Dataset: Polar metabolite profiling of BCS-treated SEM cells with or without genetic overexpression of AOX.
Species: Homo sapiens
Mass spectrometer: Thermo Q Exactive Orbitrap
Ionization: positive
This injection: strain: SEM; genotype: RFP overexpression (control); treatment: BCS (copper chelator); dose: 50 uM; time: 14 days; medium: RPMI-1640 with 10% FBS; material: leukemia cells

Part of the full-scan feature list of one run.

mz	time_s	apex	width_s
178.122	99	1.4e6	115
385.272	104	7.0e5	7
904.584	106	7.0e6	7
627.529	106	5.5e6	7
887.556	106	2.2e6	7
838.548	106	1.7e6	7
812.537	106	1.5e6	7
788.536	106	1.3e6	7
840.563	106	1.3e6	7
836.532	106	1.3e6	7
577.515	106	1.0e6	7
605.548	106	8.9e5	7
625.513	106	7.3e5	9
790.552	107	6.8e6	9
674.278	107	2.2e6	7
902.387	107	1.9e6	6
885.359	107	1.8e6	6
663.449	107	1.0e6	7
762.519	107	9.6e5	9
918.365	107	9.6e5	6
869.363	107	9.4e5	6
902.568	107	9.3e5	7
901.338	107	8.5e5	6
676.294	107	6.7e5	7
766.528	108	4.9e6	10
724.521	108	4.4e6	13
750.532	108	3.2e6	10
538.519	108	1.3e6	9
654.327	108	1.1e6	7
658.288	108	6.9e5	9
520.507	108	6.6e5	6
748.517	108	6.4e5	10
391.282	110	1.6e7	9
768.544	110	1.1e7	12
752.548	110	5.6e6	12
149.023	110	5.3e6	10
856.575	110	2.5e6	9
858.590	110	2.3e6	9
740.517	110	1.1e6	10
371.313	110	1.1e6	7
778.565	110	1.0e6	12
84.284	110	1.0e6	6
279.158	110	8.4e5	18
118.064	110	8.3e5	6
742.532	110	7.8e5	12
738.538	110	6.9e5	12
684.195	110	6.2e5	9
786.592	111	4.7e7	13
810.593	111	3.6e7	10
808.577	111	3.5e7	10
782.560	111	2.9e7	10
784.575	111	1.4e7	12
836.604	111	7.7e6	10
834.594	111	7.5e6	10
806.562	111	7.1e6	10
442.035	111	6.3e6	9
832.579	111	5.9e6	10
768.580	111	5.5e6	12
794.597	111	5.4e6	10
744.548	111	5.1e6	13
766.565	111	4.8e6	10
730.532	111	4.4e6	10
184.073	111	4.4e6	18
84.508	111	4.3e6	10
718.567	111	3.3e6	12
718.531	111	2.8e6	13
796.612	111	2.7e6	12
87.399	111	2.4e6	12
796.576	111	2.4e6	13
794.560	111	2.3e6	12
399.248	111	1.9e6	9
792.582	111	1.8e6	10
89.842	111	1.7e6	10
830.563	111	1.7e6	10
90.065	111	1.6e6	9
86.951	111	1.4e6	9
780.581	111	1.4e6	15
860.605	111	1.3e6	10
854.559	111	1.3e6	10
87.510	111	1.2e6	9
312.325	111	1.1e6	7
804.546	111	8.9e5	12
90.177	111	8.9e5	7
89.953	111	8.7e5	9
470.066	111	8.3e5	13
716.516	111	7.7e5	12
692.551	111	7.4e5	12
87.062	111	7.2e5	6
702.534	111	6.9e5	12
820.579	111	6.9e5	9
466.173	111	6.2e5	10
760.575	113	8.2e7	12
732.548	113	2.9e7	10
758.559	113	2.7e7	10
788.607	113	2.5e7	15
746.564	113	9.7e6	13
772.576	113	4.8e6	12
780.545	113	4.6e6	10
774.591	113	4.4e6	12
474.007	113	3.9e6	9
756.543	113	3.4e6	10
746.600	113	3.4e6	15
744.585	113	2.1e6	12
84.620	113	1.8e6	12
704.517	113	1.7e6	10
716.552	113	1.5e6	12
754.527	113	1.4e6	12
81.394	113	1.4e6	9
720.546	113	1.2e6	13
800.608	113	1.2e6	12
124.999	113	1.2e6	10
446.991	113	1.1e6	9
87.623	113	1.0e6	15
822.594	113	9.5e5	10
772.612	113	9.0e5	16
81.505	113	6.3e5	12
678.498	113	6.3e5	7
163.075	114	6.7e7	10
393.284	114	3.7e7	9
343.152	114	2.8e7	9
376.257	114	1.7e7	9
105.033	114	1.1e7	4
706.531	114	6.6e6	12
434.310	114	3.4e6	10
814.625	114	2.1e6	13
388.210	114	2.0e6	12
352.158	114	1.9e6	7
401.204	114	1.9e6	9
463.363	114	8.4e5	9
824.609	114	6.8e5	12
477.378	114	6.7e5	7
149.059	116	3.1e8	9
315.121	116	1.2e8	9
332.148	116	8.9e7	9
150.063	116	3.3e7	9
360.179	116	1.9e7	10
118.065	116	8.6e6	10
311.184	116	4.7e6	9
77.038	116	2.7e6	7
441.124	116	2.2e6	10
421.315	116	1.7e6	9
475.085	116	1.6e6	12
327.006	116	1.4e6	13
329.003	116	1.2e6	15
373.173	116	1.2e6	12
453.367	116	8.4e5	12
84.507	116	7.8e5	9
368.262	116	6.6e5	7
105.031	117	1.3e6	12
731.600	117	1.1e6	18
171.138	117	9.2e5	10
701.551	119	2.4e6	12
218.138	119	1.5e6	9
337.102	119	1.5e6	13
862.616	119	1.4e6	15
293.195	119	6.9e5	9
703.567	120	2.2e7	13
813.676	120	1.7e6	19
675.535	120	1.2e6	10
78.174	120	1.1e6	12
358.366	120	8.3e5	12
689.551	120	6.7e5	10
384.293	120	6.6e5	9
228.195	122	7.3e6	12
239.127	122	5.2e6	9
717.584	122	6.6e5	13
264.078	123	5.9e6	7
309.226	123	2.1e6	9
192.138	123	1.4e6	9
296.130	123	9.8e5	12
299.231	123	8.5e5	10
378.985	123	7.9e5	9
214.180	123	7.5e5	12
211.169	123	6.8e5	13
524.370	125	3.0e6	9
217.106	125	1.5e6	10
254.211	125	1.5e6	9
272.221	125	1.4e6	9
242.174	125	1.1e6	9
356.012	125	7.3e5	9
335.104	126	1.6e7	9
160.042	126	1.3e7	9
176.070	126	5.4e6	9
211.096	126	2.4e6	7
380.162	126	2.4e6	9
295.210	126	1.1e6	9
357.086	126	1.0e6	7
522.354	126	7.8e5	9
352.130	126	6.5e5	7
251.185	128	3.7e6	7
496.338	128	1.7e6	10
250.062	128	1.0e6	9
163.132	128	9.1e5	9
216.195	131	2.0e6	7
237.169	131	1.3e6	7
309.125	131	7.7e5	9
226.180	132	7.0e7	7
244.190	132	4.7e7	7
180.174	132	2.6e6	7
289.247	132	2.6e6	7
266.172	132	2.0e6	7
208.169	132	1.8e6	7
287.232	132	1.4e6	7
181.158	132	8.8e5	7
476.304	132	8.1e5	7
163.148	132	8.1e5	7
227.164	132	7.0e5	7
180.101	132	6.2e5	9
198.185	134	3.3e6	7
302.242	134	1.5e6	9
432.278	134	1.1e6	7
236.047	134	8.8e5	9
243.206	134	7.9e5	7
459.066	135	1.1e7	9
228.159	135	7.6e6	9
193.143	135	1.9e6	7
388.252	135	1.4e6	7
343.293	135	1.3e6	7
135.101	137	1.4e6	7
212.164	138	1.2e7	7
230.174	138	5.5e6	7
344.226	138	2.1e6	6
184.169	138	8.3e5	7
166.159	138	6.6e5	6
516.007	138	6.3e5	7
300.200	140	4.6e6	6
222.031	140	3.7e6	6
283.174	140	2.9e6	6
427.093	140	1.5e6	6
190.118	140	1.3e6	6
239.148	141	2.1e7	6
192.159	141	1.4e7	7
198.148	141	5.2e6	6
256.175	141	4.9e6	6
238.082	141	3.9e6	7
445.050	141	3.0e6	6
216.159	141	1.8e6	7
400.241	141	1.3e6	6
240.159	141	7.9e5	6
325.101	141	7.7e5	6
365.006	141	7.6e5	6
196.096	141	6.9e5	9
521.082	143	4.7e6	8
239.066	143	3.2e6	8
431.034	143	1.1e6	8
195.122	146	9.4e6	15
114.091	153	3.9e6	15
167.081	155	3.4e6	15
138.091	162	2.0e6	14
151.096	164	5.0e6	9
172.133	164	9.8e5	23
168.123	165	1.3e6	17
166.097	170	1.7e6	6
304.298	176	1.0e6	24
166.097	179	5.7e6	9
102.055	180	2.2e6	11
183.076	180	1.4e6	8
201.087	180	7.6e5	8
144.982	183	1.2e6	38
155.081	183	8.0e5	17
123.055	189	3.7e6	12
417.019	189	1.8e6	21
166.097	194	4.4e6	9
170.117	195	1.1e6	32
482.903	203	1.3e6	30
910.843	203	6.2e5	24
311.072	206	1.8e6	16
466.905	210	3.2e6	27
878.869	210	2.5e6	21
118.086	210	1.2e6	19
252.108	210	6.9e5	18
289.091	212	1.7e7	16
127.039	212	1.2e7	16
468.901	212	6.2e5	27
101.071	213	9.1e6	13
185.092	213	6.0e6	19
873.913	213	1.4e6	24
450.931	215	1.1e7	25
170.081	216	3.9e6	7
130.159	216	8.9e5	10
114.091	216	8.9e5	10
212.095	218	4.0e6	106
846.895	218	6.2e5	16
477.948	219	4.6e6	56
232.154	223	2.9e6	23
447.971	232	1.0e7	67
257.076	237	6.8e6	57
445.976	238	8.2e7	67
448.974	238	1.6e6	67
410.938	240	1.1e6	69
180.086	244	1.1e6	29
130.159	245	7.3e5	9
130.159	253	8.2e5	7
114.091	263	7.4e5	16
130.159	266	7.6e5	10
136.061	267	7.2e6	15
220.117	270	3.6e6	79
413.993	275	1.2e6	13
114.066	278	2.7e6	13
289.054	278	1.6e6	19
117.085	278	1.6e6	7
117.085	281	1.5e6	15
114.091	281	7.3e5	19
130.159	282	7.2e5	13
187.180	285	6.2e5	13
114.066	286	1.3e6	6
130.159	289	8.6e5	6
148.060	294	1.4e6	56
88.075	294	6.3e5	10
88.075	298	1.3e6	4
88.075	303	1.4e6	10
166.086	306	1.2e7	20
129.104	306	1.1e7	20
120.080	306	5.2e6	20
176.113	307	2.2e7	20
175.110	307	1.7e6	19
128.101	307	8.8e5	18
130.159	317	2.6e6	18
158.117	322	4.7e6	15
140.107	322	8.0e5	15
129.104	323	2.3e6	10
413.993	330	2.7e6	57
812.971	330	7.3e5	63
415.998	332	1.2e7	79
92.110	332	1.1e6	6
414.032	332	8.5e5	64
378.966	333	1.7e6	79
86.096	335	2.9e6	7
414.003	338	1.5e8	79
809.971	338	9.8e6	67
86.096	342	4.4e6	4
353.115	342	4.3e6	9
127.061	342	6.9e5	6
415.096	344	1.0e6	9
351.008	345	2.4e6	88
364.987	345	2.3e6	82
133.105	345	1.6e6	24
367.003	345	7.6e5	12
336.022	345	7.0e5	19
337.030	346	3.2e6	19
301.047	346	3.1e6	13
168.011	346	2.7e6	21
319.019	346	8.9e5	19
418.959	348	4.3e6	19
335.014	348	7.7e5	19
127.061	349	2.2e6	13
204.123	351	5.0e6	18
814.927	351	1.8e6	25
434.933	351	1.0e6	22
212.095	352	5.0e6	56
114.091	354	8.7e5	50
86.096	357	6.9e6	4
102.055	357	1.4e6	9
118.086	360	3.8e7	16
139.119	360	1.9e7	10
132.102	364	3.5e7	21
139.119	364	2.2e7	10
86.096	364	1.0e7	13
92.110	364	5.3e6	19
138.115	364	6.6e5	21
120.065	367	4.2e6	7
150.058	369	9.8e5	4
133.072	369	8.4e5	9
102.055	375	7.5e6	15
130.159	375	1.7e6	28
171.112	375	1.6e6	62
102.055	379	9.9e6	19
120.065	379	6.9e6	30
205.097	381	6.0e6	18
203.102	381	7.4e5	22
100.112	381	7.0e5	69
156.072	382	2.2e7	21
150.058	382	1.1e7	21
138.048	382	7.6e6	19
188.070	382	7.0e6	18
133.031	382	4.3e6	19
155.068	382	9.6e5	21
158.067	382	9.4e5	21
109.063	385	1.2e6	19
102.055	394	6.5e6	17
185.092	401	8.6e5	87
102.127	406	1.9e6	32
171.112	406	1.4e6	6
152.056	406	1.1e6	14
113.107	408	1.2e6	15
104.070	411	7.5e5	85
158.154	417	1.2e6	18
129.102	420	2.2e6	15
203.139	420	7.6e5	17
120.065	423	5.8e6	21
165.051	423	7.8e5	30
173.201	426	9.9e5	176
219.097	427	7.2e5	10
388.985	429	2.1e6	7
74.096	429	1.4e6	45
117.074	429	1.1e6	4
404.959	429	6.9e5	7
257.076	430	4.2e6	9
77.091	430	2.2e6	10
282.082	430	1.7e6	10
